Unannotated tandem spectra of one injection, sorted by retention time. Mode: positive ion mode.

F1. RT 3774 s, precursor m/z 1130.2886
mass | 248.905 | 251.003 | 265.008 | 267.055 | 268.951 | 281.076 | 284.948 | 325.008 | 326.923 | 341.049 | 355.029 | 355.882 | 357.202 | 359.056 | 371.031 | 371.838 | 415.071 | 429.087 | 445.112 | 498.300 | 503.165 | 504.183 | 519.218 | 593.261 | 845.958 | 968.858 | 1027.754 | 1028.619 | 1029.808 | 1069.916 | 1070.935 | 1071.949 | 1084.849 | 1086.059 | 1112.167 | 1113.049
norm. int. | 2 | 11 | 4 | 26 | 2 | 25 | 2 | 16 | 5 | 54 | 100 | 3 | 2 | 3 | 88 | 4 | 3 | 75 | 86 | 3 | 16 | 2 | 24 | 5 | 2 | 2 | 3 | 10 | 3 | 5 | 2 | 2 | 10 | 4 | 10 | 5

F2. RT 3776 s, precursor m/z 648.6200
mass | 95.085 | 97.100 | 100.111 | 109.101 | 111.117 | 129.843 | 162.961 | 167.850 | 173.915 | 175.128 | 184.069 | 196.230 | 250.254 | 252.268 | 262.251 | 264.268 | 274.714 | 281.148 | 287.005 | 328.999 | 367.186 | 619.927 | 630.620 | 648.617
norm. int. | 7 | 7 | 14 | 7 | 9 | 5 | 5 | 5 | 5 | 6 | 8 | 5 | 5 | 5 | 16 | 10 | 5 | 5 | 5 | 5 | 5 | 6 | 7 | 100

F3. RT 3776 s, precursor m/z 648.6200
mass | 521.520 | 585.493 | 588.685 | 590.622 | 592.449 | 593.466 | 602.731 | 603.641 | 612.697 | 613.591 | 614.600 | 618.718 | 630.679 | 631.589
norm. int. | 1 | 2 | 3 | 1 | 3 | 4 | 1 | 5 | 3 | 1 | 1 | 1 | 100 | 7

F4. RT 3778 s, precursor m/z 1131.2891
mass | 267.068 | 268.014 | 281.008 | 282.046 | 283.195 | 325.092 | 327.068 | 341.083 | 342.023 | 343.002 | 355.055 | 356.021 | 357.246 | 371.080 | 372.135 | 373.173 | 429.199 | 430.066 | 431.300 | 445.146 | 446.174 | 447.158 | 448.189 | 498.528 | 503.067 | 504.059 | 506.239 | 519.308 | 521.133 | 627.792 | 630.517 | 835.896 | 895.980 | 1055.088 | 1075.078 | 1116.116
norm. int. | 26 | 20 | 41 | 19 | 26 | 18 | 15 | 73 | 33 | 29 | 92 | 65 | 50 | 71 | 90 | 100 | 42 | 48 | 37 | 60 | 68 | 71 | 49 | 16 | 20 | 33 | 15 | 16 | 20 | 15 | 14 | 18 | 14 | 15 | 15 | 14

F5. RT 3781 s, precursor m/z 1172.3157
mass | 288.257 | 585.669 | 625.411 | 769.577 | 789.858 | 824.949 | 835.888 | 838.674 | 856.805 | 857.670 | 865.937 | 867.829 | 886.841 | 899.393 | 907.763 | 920.770 | 937.115 | 985.469 | 989.220 | 996.041 | 1010.817 | 1032.042 | 1033.236 | 1056.966 | 1071.064 | 1074.211 | 1075.132 | 1077.152 | 1092.071 | 1110.052 | 1112.838 | 1113.967 | 1114.935 | 1138.183 | 1155.196 | 1156.018
norm. int. | 19 | 17 | 23 | 18 | 18 | 38 | 26 | 54 | 44 | 22 | 19 | 22 | 19 | 19 | 28 | 19 | 21 | 20 | 18 | 17 | 25 | 38 | 22 | 22 | 33 | 22 | 24 | 18 | 23 | 23 | 33 | 30 | 29 | 37 | 100 | 71

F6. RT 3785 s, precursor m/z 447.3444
mass | 83.079 | 85.112 | 99.072 | 141.041 | 149.013 | 167.045 | 289.097 | 289.776 | 307.172 | 431.135
norm. int. | 2 | 19 | 16 | 68 | 6 | 1 | 100 | 3 | 31 | 3

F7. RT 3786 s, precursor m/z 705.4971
mass | 184.072 | 327.077 | 453.217 | 579.357 | 705.497
norm. int. | 6 | 25 | 67 | 100 | 78

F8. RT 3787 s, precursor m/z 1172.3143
mass | 465.445 | 493.272 | 589.842 | 732.607 | 735.820 | 753.751 | 776.785 | 785.116 | 810.942 | 815.789 | 823.774 | 836.259 | 837.770 | 838.801 | 852.101 | 905.908 | 919.340 | 920.499 | 926.090 | 933.792 | 956.314 | 1010.065 | 1011.027 | 1030.902 | 1031.969 | 1069.239 | 1073.021 | 1081.177 | 1087.883 | 1090.071 | 1096.925 | 1112.307 | 1126.821 | 1128.045 | 1154.071 | 1155.119
norm. int. | 15 | 13 | 12 | 23 | 15 | 16 | 15 | 17 | 13 | 14 | 25 | 45 | 40 | 13 | 16 | 17 | 30 | 36 | 19 | 16 | 23 | 16 | 19 | 13 | 26 | 25 | 17 | 15 | 19 | 19 | 32 | 23 | 20 | 18 | 89 | 100

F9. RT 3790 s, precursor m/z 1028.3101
mass | 98.908 | 99.858 | 111.082 | 125.034 | 136.978 | 163.060 | 173.178 | 187.934 | 223.063 | 237.078 | 238.079 | 239.075 | 243.764 | 311.096 | 312.098 | 313.097 | 418.264 | 482.359 | 548.892 | 562.735 | 571.438 | 678.358 | 755.475 | 775.357 | 806.763
norm. int. | 2 | 2 | 2 | 1 | 2 | 2 | 2 | 2 | 4 | 100 | 22 | 16 | 2 | 8 | 3 | 3 | 2 | 2 | 2 | 2 | 2 | 3 | 1 | 1 | 2

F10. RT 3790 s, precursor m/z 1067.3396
mass | 309.233 | 429.666 | 430.410 | 432.438 | 443.333 | 617.858 | 625.163 | 630.481 | 639.615 | 651.314 | 682.717 | 703.555 | 707.811 | 750.652 | 757.646 | 758.607 | 759.697 | 760.693 | 763.846 | 778.633 | 785.626 | 800.830 | 802.520 | 810.437 | 884.820 | 919.655 | 943.532 | 953.901 | 955.763 | 967.836 | 985.809 | 1008.992 | 1011.667 | 1022.669 | 1049.052 | 1049.962
norm. int. | 22 | 16 | 15 | 13 | 23 | 17 | 18 | 14 | 13 | 17 | 20 | 34 | 22 | 17 | 76 | 44 | 13 | 14 | 14 | 23 | 27 | 17 | 31 | 15 | 12 | 17 | 13 | 13 | 26 | 16 | 46 | 17 | 100 | 25 | 93 | 62

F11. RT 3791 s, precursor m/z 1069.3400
mass | 389.190 | 418.226 | 435.659 | 461.321 | 518.273 | 582.318 | 631.706 | 643.470 | 656.257 | 662.640 | 753.388 | 760.547 | 761.632 | 817.698 | 858.017 | 890.407 | 921.834 | 935.904 | 939.066 | 941.850 | 978.820 | 998.229 | 1004.637 | 1005.550 | 1008.927 | 1009.825 | 1010.926 | 1012.635 | 1013.651 | 1015.527 | 1032.988 | 1034.555 | 1035.157 | 1051.062 | 1051.960 | 1053.099
norm. int. | 18 | 24 | 33 | 26 | 18 | 25 | 21 | 26 | 20 | 25 | 42 | 55 | 47 | 55 | 19 | 25 | 25 | 25 | 19 | 34 | 51 | 64 | 19 | 48 | 39 | 37 | 66 | 86 | 24 | 26 | 20 | 62 | 26 | 94 | 100 | 44

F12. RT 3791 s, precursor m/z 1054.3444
mass | 237.075 | 341.038 | 355.102 | 399.432 | 446.380 | 480.708 | 537.532 | 657.574 | 723.513 | 739.781 | 745.717 | 771.554 | 773.568 | 774.286 | 784.554 | 800.010 | 864.956 | 896.735 | 931.111 | 938.008 | 969.935 | 975.082 | 977.179 | 978.354 | 979.500 | 981.255 | 994.412 | 995.039 | 995.988 | 996.822 | 1007.081 | 1008.910 | 1018.932 | 1022.781 | 1036.904 | 1037.961
norm. int. | 7 | 6 | 6 | 5 | 4 | 4 | 4 | 6 | 6 | 4 | 4 | 5 | 6 | 4 | 4 | 7 | 8 | 4 | 5 | 4 | 4 | 4 | 5 | 100 | 5 | 4 | 4 | 8 | 5 | 22 | 5 | 5 | 5 | 4 | 31 | 22

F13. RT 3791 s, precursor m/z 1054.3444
mass | 237.144 | 267.058 | 313.345 | 355.119 | 402.247 | 403.477 | 503.266 | 607.470 | 633.641 | 746.655 | 752.859 | 755.053 | 770.260 | 772.698 | 782.505 | 797.849 | 812.679 | 823.793 | 837.733 | 838.739 | 882.770 | 909.919 | 914.577 | 920.786 | 925.795 | 976.771 | 977.428 | 978.179 | 992.096 | 994.024 | 995.200 | 1005.461 | 1010.118 | 1022.793 | 1036.011 | 1037.132
norm. int. | 4 | 5 | 5 | 18 | 8 | 4 | 6 | 7 | 4 | 5 | 8 | 6 | 5 | 5 | 5 | 5 | 4 | 8 | 6 | 5 | 4 | 8 | 7 | 4 | 5 | 38 | 100 | 7 | 5 | 9 | 7 | 4 | 6 | 11 | 34 | 13

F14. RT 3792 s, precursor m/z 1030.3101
mass | 163.060 | 182.953 | 223.063 | 224.066 | 237.078 | 238.078 | 239.074 | 240.075 | 311.096 | 312.097 | 313.095 | 335.079 | 352.970 | 377.950 | 411.944 | 422.427 | 463.255 | 527.892 | 667.349 | 780.055 | 987.638
norm. int. | 4 | 3 | 4 | 3 | 100 | 34 | 38 | 6 | 4 | 5 | 3 | 2 | 2 | 3 | 3 | 2 | 3 | 3 | 3 | 3 | 2

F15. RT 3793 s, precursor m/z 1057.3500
mass | 251.084 | 281.148 | 408.228 | 476.305 | 507.377 | 535.235 | 553.265 | 576.907 | 577.680 | 631.703 | 634.887 | 649.675 | 651.637 | 691.391 | 810.870 | 828.356 | 832.287 | 840.569 | 869.868 | 873.512 | 880.093 | 883.369 | 885.980 | 916.640 | 927.934 | 944.076 | 958.106 | 961.780 | 979.072 | 980.265 | 981.179 | 986.284 | 1000.113 | 1012.452 | 1013.725 | 1039.219
norm. int. | 5 | 11 | 6 | 5 | 7 | 8 | 6 | 6 | 5 | 5 | 6 | 26 | 60 | 11 | 13 | 5 | 6 | 5 | 7 | 12 | 8 | 5 | 9 | 9 | 10 | 6 | 8 | 5 | 16 | 100 | 21 | 7 | 6 | 7 | 29 | 38

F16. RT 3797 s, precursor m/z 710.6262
mass | 311.343 | 409.468 | 410.374 | 411.411 | 412.251 | 424.386 | 436.436 | 437.473 | 438.356 | 439.451 | 451.270 | 564.633 | 575.690 | 576.639 | 577.558 | 586.698 | 587.736 | 605.627 | 608.446 | 609.419 | 612.522 | 647.532 | 650.641 | 652.490 | 664.453 | 665.485 | 666.556 | 678.628 | 691.821 | 692.819 | 693.670 | 710.632
norm. int. | 2 | 6 | 10 | 5 | 3 | 2 | 1 | 6 | 8 | 11 | 1 | 2 | 2 | 6 | 20 | 2 | 1 | 2 | 2 | 3 | 2 | 6 | 2 | 1 | 12 | 100 | 2 | 1 | 1 | 6 | 9 | 14

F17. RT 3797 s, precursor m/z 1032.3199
mass | 237.039 | 238.031 | 239.062 | 240.024 | 313.146 | 759.365 | 760.294 | 761.299 | 981.263 | 982.442 | 983.329 | 984.281
norm. int. | 4 | 3 | 4 | 1 | 1 | 3 | 1 | 2 | 3 | 13 | 100 | 1

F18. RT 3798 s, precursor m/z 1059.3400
mass | 340.907 | 462.493 | 637.540 | 649.712 | 652.400 | 749.629 | 756.746 | 774.384 | 806.484 | 807.727 | 809.990 | 812.751 | 835.787 | 836.895 | 840.238 | 875.983 | 880.795 | 883.924 | 884.910 | 896.723 | 927.064 | 928.904 | 940.051 | 941.929 | 954.935 | 969.140 | 978.087 | 981.239 | 982.349 | 996.010 | 999.000 | 999.626 | 1000.679 | 1010.423 | 1040.878 | 1041.917
norm. int. | 14 | 13 | 13 | 13 | 51 | 13 | 25 | 14 | 14 | 12 | 13 | 21 | 18 | 17 | 23 | 13 | 17 | 17 | 16 | 20 | 16 | 15 | 13 | 21 | 12 | 20 | 30 | 46 | 99 | 18 | 18 | 23 | 22 | 15 | 100 | 74

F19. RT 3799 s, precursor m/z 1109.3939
mass | 457.200 | 526.560 | 593.412 | 694.476 | 701.656 | 704.726 | 809.931 | 824.854 | 826.749 | 837.819 | 838.633 | 870.035 | 896.982 | 898.074 | 900.575 | 916.731 | 969.133 | 969.903 | 988.730 | 993.101 | 995.169 | 996.166 | 1002.434 | 1034.568 | 1048.072 | 1050.037 | 1050.992 | 1052.890 | 1053.572 | 1060.576 | 1065.997 | 1074.202 | 1075.141 | 1092.013 | 1093.156 | 1093.910
norm. int. | 27 | 27 | 24 | 23 | 21 | 26 | 25 | 20 | 41 | 42 | 21 | 30 | 22 | 40 | 28 | 36 | 53 | 22 | 37 | 23 | 30 | 41 | 22 | 22 | 50 | 36 | 39 | 29 | 24 | 22 | 59 | 20 | 100 | 82 | 63 | 26

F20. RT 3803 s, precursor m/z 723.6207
mass | 184.088 | 223.165 | 364.258 | 469.402 | 471.193 | 473.689 | 515.289 | 538.749 | 560.582 | 577.535 | 580.661 | 582.453 | 591.401 | 597.643 | 599.536 | 603.613 | 625.603 | 626.622 | 633.087 | 633.746 | 635.480 | 647.895 | 649.433 | 660.739 | 663.513 | 664.536 | 665.638 | 666.707 | 667.584 | 678.549 | 679.694 | 681.688 | 687.574 | 691.593 | 705.634 | 706.511
norm. int. | 6 | 6 | 6 | 7 | 12 | 9 | 6 | 9 | 7 | 15 | 10 | 7 | 7 | 6 | 100 | 15 | 55 | 10 | 7 | 7 | 12 | 13 | 6 | 11 | 18 | 20 | 8 | 6 | 5 | 22 | 7 | 16 | 15 | 11 | 43 | 35

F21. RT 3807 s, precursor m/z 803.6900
mass | 184.021 | 185.020 | 185.994 | 414.276 | 661.861 | 662.687 | 678.694 | 679.617 | 680.758 | 705.720 | 743.690 | 744.762 | 745.646 | 759.564 | 760.551 | 784.849 | 785.777 | 786.760 | 803.678
norm. int. | 100 | 25 | 8 | 2 | 4 | 54 | 3 | 3 | 1 | 1 | 3 | 5 | 1 | 9 | 15 | 9 | 27 | 1 | 22

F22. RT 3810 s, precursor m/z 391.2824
mass | 113.052 | 148.933 | 166.970 | 233.149 | 251.059 | 260.973 | 277.917 | 279.074 | 279.736 | 288.987 | 292.341 | 293.212 | 346.276 | 349.315 | 373.246 | 374.280
norm. int. | 31 | 97 | 21 | 1 | 1 | 24 | 2 | 100 | 4 | 1 | 1 | 1 | 2 | 1 | 11 | 2

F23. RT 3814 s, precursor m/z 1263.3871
mass | 266.832 | 281.032 | 282.171 | 341.087 | 342.158 | 342.981 | 355.142 | 356.016 | 357.133 | 369.165 | 372.716 | 429.236 | 430.056 | 431.085 | 445.282 | 447.240 | 495.511 | 503.170 | 504.040 | 505.216 | 521.173 | 578.111 | 579.077 | 653.353 | 769.404 | 885.851 | 948.145 | 949.061 | 1174.305 | 1187.158 | 1201.186 | 1203.972
norm. int. | 13 | 10 | 15 | 3 | 18 | 13 | 7 | 27 | 36 | 5 | 7 | 54 | 24 | 18 | 12 | 4 | 16 | 78 | 100 | 66 | 15 | 24 | 8 | 38 | 13 | 10 | 20 | 26 | 9 | 57 | 76 | 35

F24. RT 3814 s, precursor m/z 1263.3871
mass | 266.916 | 280.944 | 324.987 | 326.967 | 341.205 | 341.907 | 355.051 | 356.087 | 371.024 | 415.084 | 429.172 | 430.169 | 445.115 | 503.199 | 504.099 | 575.918 | 769.715 | 802.757 | 830.246 | 849.797 | 854.485 | 872.182 | 925.426 | 978.276 | 1044.810 | 1085.994 | 1115.208 | 1186.489 | 1192.785 | 1199.351 | 1200.345 | 1201.309 | 1203.145 | 1227.587 | 1233.284 | 1233.989
norm. int. | 5 | 24 | 19 | 12 | 12 | 12 | 100 | 36 | 7 | 3 | 22 | 31 | 4 | 34 | 33 | 4 | 5 | 3 | 3 | 11 | 8 | 7 | 4 | 3 | 4 | 2 | 6 | 21 | 9 | 6 | 16 | 8 | 19 | 3 | 8 | 16

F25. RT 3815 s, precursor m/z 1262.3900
mass | 265.046 | 267.288 | 281.049 | 295.110 | 324.997 | 338.234 | 341.035 | 341.892 | 355.073 | 369.138 | 371.072 | 415.040 | 429.081 | 445.000 | 502.324 | 503.223 | 519.174 | 577.298 | 777.266 | 815.381 | 977.634 | 978.801 | 992.118 | 999.943 | 1015.222 | 1044.219 | 1108.103 | 1169.487 | 1183.779 | 1184.780 | 1185.454 | 1188.274 | 1199.404 | 1200.111 | 1202.225 | 1245.190
norm. int. | 3 | 5 | 35 | 5 | 7 | 2 | 47 | 4 | 59 | 12 | 15 | 3 | 100 | 12 | 8 | 45 | 9 | 3 | 3 | 4 | 3 | 5 | 2 | 10 | 2 | 4 | 6 | 3 | 12 | 3 | 43 | 6 | 39 | 3 | 2 | 8

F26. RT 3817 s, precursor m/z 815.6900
mass | 184.028 | 185.021 | 186.027 | 630.638 | 755.729 | 796.774 | 797.768
norm. int. | 100 | 11 | 2 | 8 | 1 | 4 | 15

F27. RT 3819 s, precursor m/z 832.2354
mass | 147.065 | 149.044 | 167.055 | 184.073 | 207.031 | 221.083 | 223.063 | 225.042 | 227.021 | 239.094 | 266.998 | 268.976 | 281.050 | 285.009 | 295.102 | 299.061 | 324.986 | 326.965 | 341.017 | 344.975 | 355.069 | 359.027 | 373.080 | 400.983 | 415.035 | 418.994 | 429.087 | 460.949 | 475.002 | 489.054
norm. int. | 2 | 33 | 8 | 6 | 1 | 40 | 1 | 21 | 1 | 21 | 4 | 1 | 34 | 27 | 2 | 45 | 1 | 2 | 16 | 10 | 100 | 27 | 2 | 9 | 22 | 6 | 6 | 1 | 2 | 2

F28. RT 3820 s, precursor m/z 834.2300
mass | 149.044 | 167.055 | 184.072 | 207.997 | 221.083 | 222.084 | 223.080 | 225.042 | 239.094 | 240.094 | 241.091 | 281.050 | 282.050 | 283.047 | 285.008 | 299.061 | 300.061 | 301.058 | 341.016 | 342.017 | 343.015 | 344.974 | 355.069 | 356.069 | 357.066 | 359.027 | 360.028 | 361.025 | 400.983 | 402.981 | 415.035 | 416.035 | 417.034 | 429.087 | 430.086 | 431.085
norm. int. | 33 | 7 | 28 | 7 | 43 | 10 | 9 | 16 | 23 | 6 | 4 | 32 | 10 | 10 | 13 | 39 | 16 | 18 | 11 | 4 | 7 | 5 | 100 | 49 | 65 | 18 | 8 | 13 | 4 | 5 | 16 | 11 | 17 | 7 | 5 | 9

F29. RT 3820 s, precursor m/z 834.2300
mass | 184.116 | 221.066 | 222.053 | 250.965 | 266.984 | 267.962 | 268.965 | 281.033 | 282.027 | 283.044 | 295.115 | 340.996 | 342.053 | 343.026 | 355.096 | 356.079 | 357.075 | 357.880 | 415.116 | 416.046 | 417.034 | 429.105 | 430.094 | 431.119 | 503.110 | 504.138 | 505.119 | 577.151 | 578.119 | 579.177 | 649.619 | 747.487 | 774.683 | 775.614 | 816.219 | 817.219
norm. int. | 3 | 5 | 2 | 2 | 12 | 5 | 5 | 28 | 12 | 13 | 2 | 6 | 3 | 4 | 100 | 57 | 69 | 2 | 2 | 2 | 3 | 10 | 7 | 13 | 11 | 11 | 16 | 3 | 3 | 5 | 4 | 4 | 7 | 6 | 3 | 8

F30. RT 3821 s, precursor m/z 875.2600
mass | 184.225 | 325.307 | 527.448 | 572.716 | 576.741 | 577.557 | 578.708 | 586.611 | 600.209 | 601.581 | 609.421 | 646.540 | 689.812 | 690.786 | 701.706 | 703.395 | 712.806 | 733.746 | 734.741 | 744.064 | 751.778 | 752.867 | 756.645 | 757.791 | 789.636 | 790.597 | 811.830 | 814.845 | 815.777 | 816.729 | 829.872 | 831.661 | 832.726 | 839.727 | 856.821 | 857.801
norm. int. | 4 | 2 | 2 | 2 | 2 | 2 | 2 | 2 | 5 | 6 | 3 | 4 | 2 | 4 | 2 | 2 | 2 | 100 | 56 | 2 | 6 | 3 | 3 | 2 | 3 | 2 | 3 | 8 | 12 | 9 | 6 | 85 | 45 | 2 | 7 | 8

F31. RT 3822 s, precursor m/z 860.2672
mass | 118.880 | 120.965 | 127.027 | 146.981 | 184.072 | 199.192 | 207.997 | 282.718 | 377.256 | 430.074 | 435.504 | 517.702 | 653.555 | 675.525 | 677.529 | 772.504
norm. int. | 6 | 18 | 7 | 10 | 67 | 6 | 100 | 7 | 6 | 7 | 7 | 7 | 13 | 13 | 9 | 8

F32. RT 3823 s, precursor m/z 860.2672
mass | 183.994 | 208.061 | 355.093 | 474.429 | 503.055 | 576.715 | 577.391 | 652.673 | 653.703 | 673.508 | 674.549 | 675.648 | 676.483 | 677.731 | 711.820 | 718.914 | 719.672 | 748.213 | 762.454 | 771.462 | 772.602 | 773.636 | 774.569 | 785.754 | 799.130 | 799.856 | 800.633 | 801.653 | 803.337 | 804.328 | 816.752 | 817.641 | 823.977 | 841.785 | 842.854 | 843.721
norm. int. | 11 | 18 | 34 | 12 | 7 | 5 | 6 | 13 | 28 | 8 | 83 | 100 | 9 | 10 | 5 | 8 | 7 | 6 | 11 | 8 | 54 | 47 | 5 | 5 | 6 | 11 | 25 | 71 | 49 | 37 | 23 | 14 | 6 | 44 | 14 | 9

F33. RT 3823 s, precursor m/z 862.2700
mass | 184.107 | 208.041 | 281.146 | 355.153 | 356.091 | 429.371 | 446.471 | 504.488 | 559.770 | 561.893 | 564.649 | 575.588 | 578.212 | 605.389 | 615.635 | 655.591 | 676.656 | 677.723 | 678.790 | 679.676 | 720.777 | 721.746 | 741.023 | 757.010 | 764.744 | 774.665 | 775.610 | 801.922 | 802.779 | 803.716 | 816.864 | 817.929 | 819.601 | 832.251 | 843.755 | 844.702
norm. int. | 3 | 20 | 5 | 3 | 4 | 4 | 6 | 5 | 3 | 4 | 3 | 7 | 8 | 3 | 3 | 30 | 11 | 48 | 9 | 18 | 6 | 17 | 3 | 6 | 9 | 20 | 65 | 18 | 100 | 62 | 4 | 4 | 5 | 3 | 20 | 15

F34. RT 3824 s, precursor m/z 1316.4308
mass | 527.590 | 712.360 | 763.528 | 780.648 | 815.832 | 869.507 | 922.960 | 932.258 | 974.132 | 1012.961 | 1077.258 | 1078.031 | 1144.219 | 1144.970 | 1211.144 | 1228.277 | 1255.148 | 1259.246 | 1272.768 | 1280.996 | 1285.072 | 1299.432
norm. int. | 33 | 19 | 28 | 10 | 38 | 23 | 92 | 12 | 100 | 33 | 36 | 81 | 20 | 62 | 40 | 24 | 35 | 40 | 29 | 25 | 21 | 63

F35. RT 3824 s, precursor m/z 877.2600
mass | 184.107 | 349.371 | 371.244 | 518.574 | 545.511 | 549.716 | 552.517 | 577.597 | 603.371 | 605.653 | 621.417 | 623.666 | 637.444 | 690.754 | 693.634 | 694.681 | 734.771 | 735.732 | 736.654 | 756.625 | 757.624 | 777.919 | 788.624 | 791.647 | 795.629 | 799.759 | 800.719 | 813.833 | 817.553 | 818.751 | 831.857 | 832.763 | 833.742 | 834.690 | 858.932 | 859.767
norm. int. | 15 | 4 | 6 | 3 | 3 | 5 | 4 | 4 | 10 | 10 | 4 | 3 | 4 | 4 | 5 | 5 | 10 | 100 | 98 | 3 | 4 | 3 | 4 | 5 | 5 | 3 | 4 | 8 | 14 | 13 | 8 | 5 | 45 | 17 | 14 | 33

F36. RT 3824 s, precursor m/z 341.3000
mass | 81.092 | 83.081 | 95.086 | 97.137 | 99.112 | 109.069 | 111.105 | 121.126 | 123.086 | 127.165 | 135.120 | 137.098 | 139.182 | 149.093 | 163.200 | 165.151 | 183.142 | 187.224 | 193.161 | 201.250 | 215.240 | 223.220 | 235.198 | 249.234 | 265.275 | 266.227 | 267.259 | 268.184 | 281.290 | 283.260 | 285.320 | 299.223 | 322.652 | 323.354 | 325.140 | 326.012
norm. int. | 24 | 12 | 30 | 31 | 3 | 25 | 16 | 1 | 19 | 1 | 2 | 15 | 1 | 1 | 2 | 5 | 1 | 1 | 4 | 2 | 2 | 1 | 1 | 16 | 3 | 3 | 58 | 1 | 11 | 3 | 100 | 7 | 2 | 12 | 8 | 8

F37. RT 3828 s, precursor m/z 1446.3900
mass | 573.478 | 599.905 | 775.532 | 823.691 | 825.763 | 826.679 | 847.633 | 871.584 | 873.614 | 986.522 | 1194.123 | 1296.297 | 1402.242
norm. int. | 80 | 24 | 8 | 26 | 9 | 3 | 75 | 18 | 100 | 10 | 10 | 11 | 39

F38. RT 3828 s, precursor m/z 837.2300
mass | 266.968 | 268.062 | 269.089 | 281.049 | 282.050 | 283.041 | 284.140 | 285.139 | 343.080 | 355.116 | 356.083 | 357.091 | 358.073 | 359.121 | 360.090 | 417.338 | 420.364 | 430.181 | 431.134 | 432.117 | 505.177 | 506.207 | 507.153 | 508.276 | 651.601 | 652.702 | 653.673 | 654.752 | 695.796 | 749.689 | 776.743 | 777.689 | 778.677 | 779.522 | 818.840 | 820.017
norm. int. | 2 | 1 | 3 | 3 | 3 | 5 | 3 | 2 | 1 | 9 | 12 | 21 | 16 | 8 | 4 | 2 | 3 | 2 | 2 | 3 | 2 | 4 | 3 | 3 | 14 | 12 | 5 | 3 | 1 | 1 | 6 | 100 | 72 | 2 | 2 | 3

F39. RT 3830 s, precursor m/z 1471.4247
mass | 339.177 | 429.219 | 575.633 | 597.416 | 599.666 | 738.845 | 744.469 | 824.762 | 852.480 | 855.402 | 873.595 | 875.533 | 895.375 | 897.552 | 898.534 | 1413.169
norm. int. | 1 | 3 | 3 | 2 | 32 | 1 | 5 | 6 | 5 | 7 | 100 | 6 | 7 | 9 | 11 | 4

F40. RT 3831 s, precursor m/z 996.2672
mass | 206.959 | 237.025 | 250.966 | 266.943 | 281.038 | 311.063 | 324.946 | 340.997 | 355.049 | 371.074 | 385.095 | 414.991 | 429.106 | 445.160 | 459.155 | 503.215 | 519.117 | 533.154 | 607.178 | 681.191 | 832.640 | 834.784 | 964.440 | 978.018
norm. int. | 4 | 100 | 1 | 4 | 5 | 18 | 2 | 6 | 14 | 10 | 7 | 1 | 12 | 11 | 8 | 7 | 4 | 6 | 10 | 7 | 1 | 1 | 2 | 3

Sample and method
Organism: Mus musculus
Acquired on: LTQ Orbitrap Velos
This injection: method: lipidomics LC-MS/MS positive mode, LTQ Orbitrap Velos; material: lung; time: 4 days
Data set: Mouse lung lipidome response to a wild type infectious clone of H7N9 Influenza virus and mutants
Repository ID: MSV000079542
